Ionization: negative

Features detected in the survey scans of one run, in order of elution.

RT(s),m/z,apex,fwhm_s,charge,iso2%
75,566.053,3.5e1,3,-,-
75,360.992,2.3e1,4,-,-
76,308.081,2.7e1,5,-,-
76,644.167,2.3e1,3,-,-
76,101.029,6.3e0,4,-,-
78,604.904,2.4e1,2,-,-
78,617.956,1.3e1,6,-,-
78,521.934,1.3e1,4,-,-
78,491.997,1.2e1,3,-,-
79,474.941,3.7e1,2,-,-
79,297.927,3.1e1,3,-,-
79,888.010,2.4e1,4,-,-
79,101.026,1.1e1,3,-,-
79,767.055,5.7e1,4,1,-
79,163.065,1.5e1,4,-,-
79,902.982,1.2e1,4,-,-
80,254.077,4.9e1,4,-,-
80,782.024,3.9e1,5,-,-
80,783.046,1.5e1,4,-,-
80,606.896,9.1e0,4,-,-
80,103.921,1.3e1,3,-,-
81,438.024,4.1e1,3,-,-
82,456.956,2.4e1,7,-,-
82,444.975,8.1e0,4,-,-
82,481.934,6.1e0,3,-,-
83,535.036,1.1e1,3,-,-
83,124.017,7.7e0,3,-,-
83,145.933,7.1e0,4,-,-
83,378.040,2.4e1,4,-,-
84,102.948,9.0e0,3,-,-
84,463.968,6.1e0,3,-,-
85,442.001,4.8e1,5,-,-
85,363.989,1.8e1,4,-,-
85,326.000,1.5e1,4,-,-
85,397.949,1.5e1,8,-,-
85,232.956,1.4e1,4,-,-
85,390.973,1.0e1,3,-,-
86,803.002,2.7e1,5,-,-
86,145.060,1.7e1,5,-,-
86,727.006,1.3e1,7,-,-
